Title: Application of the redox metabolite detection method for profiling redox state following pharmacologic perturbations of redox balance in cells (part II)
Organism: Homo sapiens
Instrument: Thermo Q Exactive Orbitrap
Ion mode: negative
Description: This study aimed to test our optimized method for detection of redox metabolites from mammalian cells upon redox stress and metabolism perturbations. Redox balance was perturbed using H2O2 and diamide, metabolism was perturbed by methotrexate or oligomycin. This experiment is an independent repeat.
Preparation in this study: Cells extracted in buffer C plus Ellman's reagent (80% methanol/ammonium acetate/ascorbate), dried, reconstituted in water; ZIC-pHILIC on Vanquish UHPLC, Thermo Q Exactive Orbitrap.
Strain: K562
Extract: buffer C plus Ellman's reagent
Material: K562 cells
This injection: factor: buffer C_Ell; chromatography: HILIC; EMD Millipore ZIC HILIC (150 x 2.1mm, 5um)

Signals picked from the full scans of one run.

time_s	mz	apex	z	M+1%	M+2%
98	485.279	1.3e5	-	-	-
98	381.232	1.1e5	-	-	-
98	477.323	1.0e5	-	-	-
98	235.134	1.0e5	-	-	-
98	363.327	9.7e4	-	-	-
99	659.455	7.1e5	1	59	-
99	601.375	1.9e5	-	-	-
99	645.605	1.3e5	-	-	-
99	698.561	1.3e5	-	-	-
99	669.439	9.0e4	-	-	-
99	311.296	6.0e4	-	-	-
100	673.437	1.0e6	1	30	-
100	759.511	9.4e5	-	-	-
100	179.108	9.3e5	-	-	-
100	868.577	9.1e5	1	42	-
100	309.174	9.0e5	-	-	-
100	817.515	7.3e5	1	52	-
100	817.478	7.3e5	-	-	-
100	787.505	7.0e5	-	-	-
100	717.427	6.9e5	-	-	-
100	675.451	6.8e5	1	36	-
100	842.562	6.4e5	-	-	-
100	603.355	6.4e5	1	42	-
100	785.490	6.2e5	-	-	-
100	89.392	6.1e5	-	-	-
100	185.082	5.7e5	-	-	-
100	239.060	5.5e5	-	-	-
100	534.489	5.4e5	-	-	-
100	806.558	4.7e5	-	-	-
100	353.201	4.5e5	-	-	-
100	689.430	4.4e5	1	34	-
100	866.497	4.3e5	-	-	-
100	463.343	4.2e5	1	37	-
100	804.581	4.1e5	-	-	-
100	141.056	3.8e5	-	-	-
100	795.562	3.7e5	-	-	-
100	87.950	3.5e5	-	-	-
100	535.492	3.4e5	-	-	-
100	87.949	3.4e5	-	-	-
100	595.363	3.1e5	1	15	-
100	177.092	3.0e5	-	-	-
100	816.543	2.9e5	-	-	-
100	307.155	2.9e5	-	-	-
100	874.624	2.8e5	-	-	-
100	367.359	2.5e5	-	-	-
100	685.436	2.5e5	-	-	-
100	407.365	2.4e5	-	-	-
100	681.478	2.4e5	-	-	-
100	738.509	2.3e5	-	-	-
100	509.289	2.2e5	-	-	-
100	337.206	2.1e5	-	-	-
100	259.112	2.0e5	-	-	-
100	281.176	1.9e5	-	-	-
100	603.393	1.9e5	-	-	-
100	85.949	1.8e5	-	-	-
100	519.333	1.7e5	-	-	-
100	393.349	1.7e5	-	-	-
100	508.474	1.6e5	-	-	-
100	585.416	1.6e5	-	-	-
100	281.125	1.6e5	-	-	-
100	533.348	1.4e5	-	-	-
100	672.500	1.4e5	-	-	-
100	426.969	1.3e5	-	-	-
100	522.490	1.1e5	-	-	-
100	438.991	1.1e5	-	-	-
101	536.505	9.5e5	1	38	-
101	619.424	1.6e5	-	-	-
101	636.422	6.4e4	-	-	-
101	531.369	5.9e4	-	-	-
102	282.252	5.9e5	-	-	-
102	844.577	5.7e5	1	70	-
102	825.497	4.3e5	-	-	-
102	397.227	4.1e5	-	-	-
102	151.113	3.7e5	-	-	-
102	699.500	3.7e5	-	-	-
102	673.485	3.6e5	1	39	-
102	807.599	3.5e5	-	-	-
102	735.508	3.5e5	-	-	-
102	297.244	3.5e5	-	-	-
102	91.178	3.4e5	-	-	-
102	327.233	2.5e5	-	-	-
102	264.161	1.9e5	-	-	-
102	559.330	1.7e5	-	-	-
102	91.288	1.6e5	-	-	-
102	337.311	1.6e5	-	-	-
102	339.327	1.6e5	-	-	-
102	250.145	1.1e5	-	-	-
103	269.249	3.2e5	-	-	-
104	253.217	7.9e5	1	23	-
104	778.566	5.0e5	-	-	-
104	849.611	4.3e5	-	-	-
104	291.125	2.9e5	-	-	-
104	426.987	2.7e5	-	-	-
104	299.260	2.4e5	-	-	-
104	242.221	2.3e5	-	-	-
104	644.601	2.2e5	-	-	-
104	688.496	2.0e5	-	-	-
104	369.981	2.0e5	-	-	-
106	616.474	2.0e5	-	-	-
106	388.156	9.3e4	-	-	-
